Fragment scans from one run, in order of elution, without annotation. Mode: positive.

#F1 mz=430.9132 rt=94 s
<pre>
95.0829  25
97.0613  13
107.9696  13
128.1160  14
134.9717  12
135.0026  15
149.0225  100
152.0212  14
157.0832  13
158.9945  16
179.0513  12
185.1619  13
188.1515  16
192.9774  16
201.1619  14
209.0502  22
216.0417  13
218.0433  13
223.0102  18
225.1010  19
241.9289  14
245.2151  15
309.1393  13
311.1660  26
329.1733  19
367.0755  13
380.1811  17
381.1085  13
</pre>

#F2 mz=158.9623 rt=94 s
<pre>
95.0574  9
97.9673  8
101.0372  8
102.0419  9
103.0521  37
105.0296  10
105.0685  10
113.9747  8
115.0525  46
117.0679  34
117.9326  7
118.0701  12
126.0468  15
126.8941  11
126.9503  12
128.0446  11
129.0551  10
129.0757  9
130.0394  9
130.0641  100
131.0671  11
133.0801  12
142.0660  8
143.0729  23
144.0791  45
144.9563  8
155.0589  25
156.0816  7
</pre>

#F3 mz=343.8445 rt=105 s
<pre>
110.0692  17
115.0851  8
129.1010  21
130.0625  4
130.0840  5
144.0792  4
147.1109  8
158.0612  3
161.1049  5
209.1266  4
217.1310  10
226.1269  7
244.1673  21
245.1466  4
245.1702  4
266.1581  4
267.1658  4
284.1389  9
285.1391  5
285.2790  5
288.1505  10
301.0485  4
303.2889  4
313.2747  5
322.8471  13
341.2201  9
341.3052  6
343.8453  100
</pre>

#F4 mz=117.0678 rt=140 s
<pre>
114.0454  4
115.0527  100
</pre>

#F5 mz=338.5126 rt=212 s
<pre>
104.0507  15
110.0695  65
115.0850  8
116.0675  9
120.0791  13
129.1008  36
130.0477  9
130.0858  14
143.1169  69
147.0771  16
147.1122  26
171.1131  18
175.1018  9
184.1086  8
217.1329  20
226.1268  31
226.1559  13
227.1020  12
233.1287  22
240.1254  28
244.1290  70
244.1652  100
245.1301  23
261.1250  15
266.1601  9
274.1511  13
298.1525  15
320.1654  10
</pre>

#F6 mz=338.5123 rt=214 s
<pre>
104.0511  14
110.0695  51
115.0853  6
120.0792  8
129.1011  23
130.0843  10
143.1163  15
147.1117  24
155.0920  4
171.1124  5
184.1071  9
203.1157  6
217.1325  14
226.1273  28
226.1539  10
240.1258  25
244.1291  22
244.1648  100
245.1293  8
245.1495  9
245.1681  13
248.1504  5
250.1285  8
266.1608  10
274.1527  15
298.1554  9
312.1527  14
320.1663  5
</pre>

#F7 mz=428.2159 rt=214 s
<pre>
101.0691  5
104.0497  8
110.0701  7
183.1487  7
197.1269  10
199.1089  10
217.1178  35
218.1214  8
244.1289  6
252.1714  5
266.1263  5
269.1062  8
296.1590  14
302.1452  9
314.1705  22
314.8362  5
315.1699  6
323.8309  7
338.8456  7
356.1762  13
366.1713  6
380.1727  49
380.6739  18
414.6994  6
422.2140  100
422.8809  31
423.2146  6
428.2146  14
</pre>

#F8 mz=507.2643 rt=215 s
<pre>
101.1049  6
110.0698  96
111.0703  5
120.0794  10
129.1007  40
130.0854  13
147.0750  7
147.1105  19
156.0746  6
203.1040  5
217.1322  9
226.1562  8
240.1352  5
244.1316  7
244.1656  56
245.1281  8
245.1685  6
266.1593  15
295.1584  7
300.1546  7
312.1508  6
341.1834  5
363.1742  6
377.1931  7
389.1847  6
395.2055  7
420.2204  6
507.2677  100
</pre>

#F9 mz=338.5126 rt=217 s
<pre>
104.0512  10
110.0695  53
115.0851  7
120.0791  8
129.1007  22
130.0849  11
143.1164  9
147.1117  24
155.0916  4
184.1080  9
198.1051  7
217.1326  14
226.1278  24
226.1544  9
240.1255  25
244.1285  9
244.1651  100
245.1291  12
245.1487  9
245.1681  12
247.1340  4
250.1298  8
266.1609  10
274.1527  15
298.1552  11
312.1524  17
313.1866  5
320.1671  6
</pre>

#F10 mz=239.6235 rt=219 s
<pre>
95.0845  5
103.0520  13
105.0682  100
106.0713  12
110.0692  5
111.0729  2
120.0789  8
122.0930  5
198.1013  2
218.1919  2
</pre>

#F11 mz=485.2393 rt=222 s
<pre>
101.0697  50
110.0712  68
120.0650  29
129.1004  83
130.0861  51
143.1176  33
183.1469  37
213.1220  100
217.1224  45
230.1180  32
242.1468  33
263.1382  34
295.0863  28
296.1639  29
306.1499  32
314.1712  31
315.1629  29
341.1813  43
348.2050  30
364.1937  32
380.1719  30
392.7134  30
422.2127  68
422.8897  41
428.2213  41
482.2649  30
482.4988  28
485.2414  57
</pre>

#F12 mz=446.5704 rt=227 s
<pre>
106.0475  100
110.0686  13
120.0643  12
129.0998  19
181.0972  12
201.1240  19
205.1179  40
217.1180  25
235.1181  12
263.1408  13
266.1243  17
278.1501  45
296.1596  51
297.1635  13
314.1709  26
334.6859  15
341.7021  12
363.1777  39
378.8664  11
396.2208  14
405.7179  21
405.8873  33
406.2229  16
411.8922  15
419.7198  85
420.2223  52
443.7444  26
444.2406  23
</pre>

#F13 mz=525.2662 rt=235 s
<pre>
126.0533  3
183.1490  11
195.1121  3
211.1435  10
217.1178  37
218.1213  4
244.1288  7
314.1709  100
315.1738  17
316.1756  3
</pre>

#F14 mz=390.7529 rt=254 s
<pre>
110.0698  13
120.0788  9
129.1010  19
130.0492  11
147.0749  29
169.1329  10
171.1481  5
181.1328  5
183.1490  10
185.1644  7
197.1276  9
197.1646  8
211.1431  8
213.1602  5
226.1171  7
227.1023  14
244.1288  100
244.1646  5
245.1306  13
295.6806  4
310.2140  5
331.6727  16
332.1747  5
341.2546  11
372.1900  7
373.2061  5
381.2051  11
381.7065  7
</pre>

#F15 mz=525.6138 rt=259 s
<pre>
110.0688  5
116.0693  2
120.0791  2
129.1009  2
133.0593  2
171.1485  1
213.1221  6
214.1244  2
217.1152  2
230.1142  3
239.1127  4
244.1294  3
244.1657  2
249.1003  2
267.1089  7
281.1483  3
314.1710  10
341.2175  4
371.2336  4
451.2444  2
463.7727  2
521.2318  2
522.2738  3
522.7672  2
523.2865  3
523.7932  3
523.9240  2
525.6149  100
</pre>

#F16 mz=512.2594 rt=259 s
<pre>
116.0693  28
136.0741  15
150.0567  12
171.1133  10
187.1084  11
213.1228  94
214.1268  17
217.1193  17
235.1434  24
244.1301  22
263.1382  12
270.1450  100
271.1486  11
312.1916  70
313.1970  9
314.1701  16
374.6909  9
415.2256  10
424.8840  35
425.2172  33
426.2281  31
426.7265  13
493.2389  10
508.2688  9
509.2715  14
510.2550  10
510.3273  26
512.2655  34
</pre>

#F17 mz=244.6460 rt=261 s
<pre>
98.0584  17
103.0531  4
105.0673  9
106.0716  3
110.0691  3
112.0251  3
120.0793  100
121.0828  12
123.0991  3
125.0686  4
126.0755  2
131.0480  5
137.0692  2
144.0804  6
148.0747  5
153.0650  7
154.0723  99
155.0748  7
172.1115  14
173.1152  2
200.1068  4
217.1335  18
218.1362  3
</pre>

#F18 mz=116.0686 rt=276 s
<pre>
95.0480  10
102.0447  12
103.0527  100
104.0550  12
105.0435  11
</pre>

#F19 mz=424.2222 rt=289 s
<pre>
99.0900  34
100.0738  6
100.0923  3
104.0510  3
116.0687  4
120.0799  4
128.1058  10
129.1012  6
141.1121  8
142.0963  10
156.1013  4
195.1483  4
201.1228  6
212.1762  13
213.1588  4
229.1188  6
237.1709  8
244.1284  3
244.1659  6
245.1281  3
255.1813  5
269.1855  9
359.1928  4
367.2701  34
368.2728  8
409.2919  100
410.2948  22
424.2225  3
</pre>

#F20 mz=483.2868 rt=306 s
<pre>
126.0537  3
183.1491  9
211.1439  12
215.1387  100
216.1420  11
302.1495  3
308.1970  5
316.1866  9
317.1909  2
367.2169  3
376.2216  3
391.2328  2
409.2429  3
415.7422  2
417.7400  7
418.2411  3
421.2805  2
424.7475  3
474.2825  9
474.7823  5
483.2880  5
</pre>

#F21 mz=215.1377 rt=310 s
<pre>
97.0647  31
98.0930  25
104.0474  38
105.0322  23
105.0686  100
108.0780  56
111.0523  24
114.0925  25
117.0556  28
121.0874  23
125.0736  23
130.0511  32
130.0865  30
131.0471  23
133.0707  29
133.0982  25
139.1310  29
150.1254  26
153.0843  25
155.1507  25
166.0981  25
167.0609  63
170.0936  40
171.0873  23
178.1363  33
183.0876  41
184.9789  24
211.1421  38
</pre>

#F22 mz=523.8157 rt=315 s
<pre>
116.0693  20
120.0793  7
129.1006  6
136.0751  8
147.0752  5
171.1487  12
182.0810  12
183.1487  7
199.1436  33
201.1237  5
211.1444  12
215.1387  100
216.1417  8
229.1538  34
230.1136  8
244.1287  11
245.1151  5
295.1647  8
312.2273  9
328.2238  29
341.1812  5
427.7472  21
428.2523  6
433.2762  10
433.7760  4
505.3006  5
522.3006  5
523.8150  19
</pre>

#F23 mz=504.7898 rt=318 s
<pre>
110.0699  7
116.0694  53
120.0796  5
129.1010  6
173.1288  27
201.1231  14
211.1447  6
213.0856  8
215.1381  7
226.1191  8
229.0975  8
229.1542  23
230.1133  100
231.1154  8
244.1293  9
329.1799  5
329.7057  6
339.2025  7
387.7267  6
401.2343  14
401.7346  6
407.2003  5
468.2475  7
476.2605  5
501.2929  10
501.7893  8
502.2887  8
503.2153  5
</pre>

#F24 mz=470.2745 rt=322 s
<pre>
116.0692  3
127.0852  5
155.0804  7
183.1502  3
217.1331  4
229.1542  100
230.1571  11
235.1800  3
245.1274  3
331.1918  2
342.2035  12
342.7043  5
356.2000  5
376.2221  2
390.7291  6
391.2309  2
404.7270  21
405.2286  8
410.2514  2
437.2845  2
447.2700  2
455.2959  5
470.2748  44
</pre>

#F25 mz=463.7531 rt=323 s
<pre>
101.0688  4
116.0689  8
118.0845  4
120.0791  5
126.0545  3
129.1010  2
147.0754  3
148.0585  3
169.1332  10
197.1284  14
209.0913  5
217.1330  4
226.1185  3
227.1017  6
229.1538  5
244.1301  4
244.1647  3
245.1131  100
246.1162  10
247.1197  2
294.1802  2
341.7001  5
342.1815  7
358.2148  2
441.2495  7
455.2625  9
456.2698  2
463.7513  2
</pre>

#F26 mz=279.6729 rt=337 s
<pre>
97.1004  12
100.0691  11
103.0545  13
111.1105  11
120.0783  39
121.0629  12
121.0997  17
126.0541  11
132.0772  19
137.0590  14
144.0786  100
149.0217  19
153.1268  11
156.0792  14
158.0607  11
159.0654  18
162.1029  12
166.0844  12
181.1597  11
193.1005  11
199.1462  19
201.0440  36
211.1479  11
229.1545  16
247.2422  15
254.1320  13
268.2357  14
278.0990  13
</pre>

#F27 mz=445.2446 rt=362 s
<pre>
116.0692  4
127.0853  5
136.0745  91
137.0775  8
155.0801  15
183.1487  4
217.1328  25
218.1366  4
229.1542  100
230.1574  12
235.1436  92
236.1475  14
245.1283  33
246.1306  4
263.1387  45
264.1420  7
286.1757  27
302.1490  4
314.1793  11
314.6800  4
337.2228  5
360.1921  7
379.6985  4
383.2285  86
384.2311  16
399.2023  47
400.2051  10
445.2454  4
</pre>

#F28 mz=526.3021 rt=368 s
<pre>
110.0693  45
116.0696  85
120.0793  29
127.0868  18
136.0747  64
155.0792  18
183.1488  41
197.1279  24
201.1237  23
211.1433  37
215.1385  26
217.1317  36
229.1177  21
229.1547  100
230.1141  24
235.1434  47
244.1269  23
245.1262  30
263.1377  33
286.1757  20
301.9788  60
302.9852  35
347.9689  22
348.9749  41
383.2282  17
460.9991  19
522.9805  52
523.9822  21
</pre>

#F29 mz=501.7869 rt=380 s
<pre>
116.0696  21
136.0748  40
137.0791  5
155.0799  7
163.0708  15
171.1491  14
183.1488  11
185.1647  32
199.1445  6
211.1439  9
213.1593  39
217.1351  22
229.1548  100
230.1145  10
230.1579  15
244.1292  9
245.1293  16
286.1758  17
287.1797  6
376.2231  13
383.2287  53
384.2308  12
399.2006  18
408.1914  6
455.2621  6
487.2557  7
498.0088  6
501.7884  8
</pre>

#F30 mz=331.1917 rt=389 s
<pre>
116.0695  3
143.0720  4
144.0427  2
144.0794  100
145.0835  10
156.0997  3
188.1194  9
331.1899  12
</pre>

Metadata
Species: Xenorhabdus
MS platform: impact
Study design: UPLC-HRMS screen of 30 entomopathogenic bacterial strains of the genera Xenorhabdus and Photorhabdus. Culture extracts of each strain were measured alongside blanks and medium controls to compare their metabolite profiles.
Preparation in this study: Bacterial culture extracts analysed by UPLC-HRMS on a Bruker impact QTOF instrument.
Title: Xenorhabdus Photorhabdus GoetheUni
